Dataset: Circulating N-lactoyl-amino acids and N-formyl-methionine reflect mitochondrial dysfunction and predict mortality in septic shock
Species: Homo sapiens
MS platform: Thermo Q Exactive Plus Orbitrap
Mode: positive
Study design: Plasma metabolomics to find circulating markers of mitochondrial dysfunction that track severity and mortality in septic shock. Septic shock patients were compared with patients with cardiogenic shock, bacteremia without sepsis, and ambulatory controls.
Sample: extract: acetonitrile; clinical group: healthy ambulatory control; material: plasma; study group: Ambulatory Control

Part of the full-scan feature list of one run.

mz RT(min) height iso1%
79.006 3.39 1.1e5 -
331.231 3.39 7.8e4 -
479.229 3.39 6.3e4 -
312.130 3.41 3.7e5 13
142.086 3.41 1.9e5 -
272.186 3.41 1.8e5 -
180.088 3.41 1.3e5 -
97.028 3.41 7.4e4 -
211.071 3.41 7.3e4 -
105.090 3.41 6.1e4 -
313.983 3.41 5.9e4 -
251.103 3.41 5.6e4 -
167.045 3.41 4.8e4 -
254.824 3.41 4.7e4 -
248.128 3.41 4.1e4 -
247.092 3.43 1.1e6 10
115.050 3.43 9.1e5 -
223.097 3.43 2.7e5 15
181.086 3.43 1.5e5 -
229.082 3.43 1.2e5 -
156.077 3.43 7.7e4 -
664.057 3.43 7.3e4 -
210.134 3.43 7.0e4 -
157.061 3.43 6.2e4 -
243.128 3.43 5.2e4 -
520.340 3.43 4.8e4 -
294.133 3.43 3.3e4 -
160.133 3.45 9.4e5 8
114.128 3.45 4.4e5 8
293.186 3.45 3.5e5 -
181.061 3.45 2.4e5 -
111.055 3.45 1.5e5 -
159.051 3.45 1.4e5 -
137.071 3.45 1.3e5 -
83.086 3.45 1.2e5 -
240.071 3.45 1.1e5 -
254.118 3.45 9.6e4 -
175.054 3.45 7.8e4 -
122.096 3.45 7.1e4 -
152.057 3.45 6.8e4 -
585.270 3.45 6.0e4 52
271.093 3.47 6.2e5 12
125.164 3.47 4.6e5 -
179.147 3.47 1.5e5 -
318.228 3.47 5.4e4 -
119.126 3.47 5.2e4 -
361.274 3.47 3.7e4 -
128.143 3.49 5.0e5 8
139.050 3.49 1.2e5 -
79.672 3.49 7.8e4 -
87.092 3.49 6.5e4 -
164.057 3.49 4.6e4 -
127.073 3.49 3.7e4 -
259.093 3.49 3.6e4 -
200.128 3.49 3.2e4 -
205.034 3.49 3.1e4 -
120.011 3.51 1.1e5 -
143.082 3.51 9.8e4 -
224.128 3.51 4.1e4 -
603.293 3.54 2.0e5 38
621.304 3.54 1.2e5 35
638.330 3.54 5.2e4 -
163.042 3.56 4.9e5 6
126.066 3.56 4.6e5 -
102.128 3.56 2.7e5 11
154.072 3.56 1.9e5 -
112.112 3.56 1.4e5 -
78.784 3.56 7.9e4 -
309.181 3.56 7.9e4 -
110.071 3.56 7.6e4 -
584.258 3.56 7.6e4 -
581.309 3.56 7.0e4 -
207.049 3.56 5.9e4 -
599.319 3.56 5.7e4 -
192.069 3.56 5.6e4 -
285.027 3.56 5.5e4 -
160.043 3.56 5.1e4 -
189.058 3.56 3.6e4 -
99.044 3.56 3.4e4 -
112.051 3.58 6.2e5 5
158.118 3.58 4.5e5 9
298.115 3.58 2.5e5 13
258.170 3.58 1.4e5 -
579.293 3.58 1.3e5 -
597.303 3.58 1.2e5 -
133.032 3.58 9.4e4 -
713.094 3.58 6.3e4 -
182.067 3.58 5.5e4 -
337.274 3.58 3.9e4 -
165.076 3.58 3.6e4 -
169.097 3.60 2.7e5 19
197.129 3.60 1.5e5 -
206.045 3.60 5.8e4 -
227.175 3.60 5.6e4 -
394.048 3.60 4.0e4 -
245.150 3.62 1.0e5 -
147.065 3.62 8.7e4 -
509.335 3.62 8.4e4 -
311.548 3.62 7.0e4 -
95.086 3.62 5.0e4 -
